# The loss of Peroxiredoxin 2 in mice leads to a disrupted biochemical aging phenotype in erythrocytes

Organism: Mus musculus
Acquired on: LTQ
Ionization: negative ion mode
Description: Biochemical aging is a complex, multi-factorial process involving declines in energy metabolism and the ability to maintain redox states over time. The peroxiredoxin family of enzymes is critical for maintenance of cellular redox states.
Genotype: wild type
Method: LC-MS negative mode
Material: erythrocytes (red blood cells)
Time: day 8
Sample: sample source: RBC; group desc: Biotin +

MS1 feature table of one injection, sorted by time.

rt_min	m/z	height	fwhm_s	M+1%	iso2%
6.21	823.6	1.9e3	4	-	-
6.21	321.5	1.8e3	3	-	-
6.21	641.7	1.7e3	4	-	-
6.22	212.1	4.4e3	4	-	-
6.22	339.5	3.9e3	7	-	-
6.22	439.4	3.7e3	3	-	-
6.22	416.1	3.4e3	6	-	-
6.22	236.7	2.9e3	4	-	-
6.22	796.3	2.8e3	4	-	-
6.22	902.8	2.7e3	6	-	-
6.22	782.8	2.6e3	3	-	-
6.22	218.2	1.9e3	5	-	-
6.22	306.4	1.5e3	6	-	-
6.23	840.1	8.1e3	6	-	-
6.23	822.3	5.2e3	2	-	-
6.23	889.6	3.6e3	6	-	-
6.23	220.2	2.6e3	8	-	-
6.23	363.4	2.5e3	8	-	-
6.23	854.2	1.9e3	5	-	-
6.23	500.7	1.5e3	4	-	-
6.23	826.2	6.6e3	6	56	-
6.23	382.6	5.9e3	2	-	-
6.23	132.2	5.6e3	8	-	-
6.23	794.4	4.9e3	4	-	-
6.23	842.3	3.4e3	3	-	-
6.23	474.5	3.0e3	4	-	-
6.23	896.1	3.0e3	6	-	-
6.23	804.7	3.0e3	5	-	-
6.23	590.5	2.9e3	4	-	-
6.23	237.2	2.8e3	12	-	-
6.23	358.8	2.2e3	5	-	-
6.23	274.5	2.2e3	5	-	-
6.23	296.3	2.2e3	3	-	-
6.23	850.2	2.1e3	3	-	-
6.23	813.6	1.8e3	10	-	-
6.24	415.3	4.9e3	6	-	-
6.24	329.5	4.7e3	6	-	-
6.24	537.5	4.2e3	2	-	-
6.24	700.7	2.5e3	4	-	-
6.24	589.7	2.3e3	5	-	-
6.24	582.5	2.1e3	5	-	-
6.24	258.4	2.0e3	7	-	-
6.24	626.5	1.5e3	3	-	-
6.25	328.6	5.9e3	3	-	-
6.25	691.1	5.5e3	6	-	-
6.25	764.5	5.5e3	12	37	30
6.25	651.7	4.7e3	3	-	-
6.25	664.9	4.3e3	3	-	-
6.25	397.6	4.0e3	3	-	-
6.25	709.0	4.0e3	3	-	-
6.25	324.4	3.9e3	6	-	-
6.25	313.4	3.3e3	6	-	-
6.25	932.7	2.3e3	5	-	-
6.25	504.4	2.1e3	4	-	-
6.25	618.7	1.8e3	6	-	-
6.25	402.4	1.5e3	4	-	-
6.25	814.4	1.5e3	4	-	-
6.25	352.8	7.7e3	2	38	-
6.25	242.3	5.2e3	13	-	-
6.25	639.3	4.9e3	4	-	-
6.25	868.5	4.4e3	2	-	-
6.25	682.4	3.8e3	6	-	-
6.25	610.4	3.6e3	4	-	-
6.25	300.3	3.5e3	4	-	-
6.25	268.3	3.4e3	6	-	-
6.25	270.2	3.3e3	6	-	-
6.25	441.7	3.2e3	4	-	-
6.25	418.2	3.1e3	4	-	-
6.25	394.6	3.1e3	4	-	-
6.25	689.5	2.9e3	4	-	-
6.25	640.7	2.8e3	5	-	-
6.25	554.5	2.5e3	2	-	-
6.25	927.7	2.4e3	3	-	-
6.25	629.0	2.3e3	3	-	-
6.25	782.4	2.3e3	3	-	-
6.25	292.1	2.2e3	3	-	-
6.25	349.4	1.7e3	3	-	-
6.25	585.1	1.7e3	4	-	-
6.25	536.5	1.7e3	4	-	-
6.25	737.1	1.6e3	4	-	-
6.25	512.3	1.5e3	9	-	-
6.26	398.8	5.2e3	3	-	-
6.26	160.4	4.9e3	7	-	-
6.26	694.6	4.0e3	5	-	-
6.26	395.4	3.9e3	8	-	-
6.26	684.3	3.0e3	3	-	-
6.26	818.8	2.9e3	7	-	-
6.26	702.6	2.6e3	2	-	-
6.26	247.1	2.6e3	7	-	-
6.26	710.5	2.4e3	5	-	-
6.26	462.5	2.3e3	4	-	-
6.26	594.8	2.2e3	4	-	-
6.26	391.2	2.1e3	4	-	-
6.26	443.3	2.1e3	5	-	-
6.26	386.8	2.1e3	4	-	-
6.26	675.6	2.0e3	2	-	-
6.26	235.1	1.9e3	8	-	-
6.26	696.8	1.8e3	3	-	-
6.26	609.4	1.8e3	3	-	-
6.26	456.3	1.7e3	3	-	-
6.26	513.3	1.6e3	6	-	-
6.26	894.0	1.5e3	3	-	-
6.26	435.4	1.4e3	2	-	-
6.26	941.6	1.3e3	4	-	-
6.26	486.3	1.1e3	3	-	-
6.26	919.3	1.0e3	4	-	-
6.27	870.2	1.1e4	4	58	-
6.27	122.2	1.0e4	13	-	-
6.27	660.7	9.7e3	3	-	-
6.27	678.6	6.6e3	4	-	-
6.27	929.8	5.7e3	2	48	-
6.27	244.3	4.5e3	3	-	-
6.27	461.5	4.4e3	4	-	-
6.27	721.7	4.1e3	3	-	-
6.27	463.6	3.6e3	5	-	-
6.27	707.6	3.5e3	3	-	-
6.27	472.4	3.5e3	2	-	-
6.27	596.3	3.4e3	2	58	-
6.27	676.9	3.2e3	7	-	-
6.27	654.7	3.1e3	3	-	-
6.27	866.3	2.9e3	3	-	-
6.27	368.4	2.4e3	3	-	-
6.27	376.4	2.3e3	2	-	-
6.27	625.2	2.3e3	4	-	-
6.27	724.6	2.2e3	3	-	-
6.27	595.4	2.1e3	6	-	-
6.27	737.5	1.7e3	3	-	-
6.27	458.3	1.6e3	3	-	-
6.27	787.4	1.6e3	5	-	-
6.27	361.7	1.3e3	4	-	-
6.28	425.3	1.0e4	3	-	-
6.28	426.2	5.4e3	2	37	-
6.28	868.2	4.4e3	2	-	-
6.28	371.5	3.2e3	2	-	-
6.28	780.6	2.8e3	5	-	-
6.28	423.5	2.4e3	2	-	-
6.28	828.4	2.3e3	4	-	-
6.28	437.6	2.1e3	2	-	-
6.28	389.1	2.0e3	2	-	-
6.28	577.5	1.9e3	4	-	-
6.28	469.3	1.9e3	4	-	-
6.28	704.6	1.6e3	2	-	-
6.28	508.4	1.6e3	3	-	-
6.28	927.4	1.1e3	3	-	-
6.28	398.4	2.7e3	2	-	-
6.28	821.6	2.3e3	3	-	-
6.28	816.3	2.2e3	6	-	-
6.28	928.2	1.7e3	2	-	-
6.28	272.4	1.5e3	4	-	-
6.28	496.3	1.5e3	4	-	-
6.28	110.2	1.5e3	3	-	-
6.28	352.4	1.4e3	8	-	-
6.29	670.6	1.1e3	3	-	-
6.29	436.6	1.1e3	4	-	-
6.30	242.8	1.3e4	4	-	-
6.30	212.2	4.6e3	3	-	-
6.31	250.8	1.1e4	9	-	-
6.31	461.9	2.4e3	6	-	-
6.31	356.7	4.3e3	11	-	-
6.31	384.6	1.4e3	6	-	-
6.31	476.3	1.3e3	5	-	-
6.31	600.6	1.1e3	3	-	-
6.32	356.5	4.0e3	3	-	-
6.32	387.4	3.5e3	3	-	-
6.32	327.0	2.9e3	5	-	-
6.32	482.7	2.1e3	3	-	-
6.32	399.6	1.4e3	3	-	-
6.32	541.5	1.4e3	3	-	-
6.32	572.7	1.1e3	3	-	-
6.32	451.0	9.8e2	4	-	-
6.33	233.1	5.5e3	5	-	-
6.33	380.2	3.4e3	4	-	-
6.33	429.4	2.9e3	4	-	-
6.33	296.3	2.0e3	6	-	-
6.33	287.5	1.8e3	5	-	-
6.33	375.8	1.6e3	5	-	-
6.33	462.7	1.4e3	3	-	-
6.33	276.0	1.3e3	7	-	-
6.33	507.0	1.2e3	3	-	-
6.33	810.3	1.1e3	3	-	-
6.33	575.7	1.0e3	5	-	-
6.33	611.5	1.0e3	2	-	-
6.33	119.1	1.1e4	37	-	-
6.33	251.7	6.5e3	2	-	-
6.33	315.4	4.9e3	7	-	-
6.33	312.5	4.5e3	12	-	-
6.33	387.7	3.3e3	3	-	-
6.33	210.1	2.8e3	16	-	-
6.33	429.5	2.5e3	3	-	-
6.33	502.4	2.3e3	8	-	-
6.33	379.1	2.0e3	6	-	-
6.33	266.3	1.9e3	7	-	-
6.33	470.5	1.8e3	3	-	-
6.33	474.2	1.8e3	4	-	-
6.33	342.4	1.6e3	3	-	-
6.33	431.8	1.4e3	3	-	-
6.33	340.4	1.4e3	4	-	-
6.33	535.2	1.2e3	5	-	-
6.33	481.2	1.2e3	4	-	-
6.33	584.8	1.1e3	6	-	-
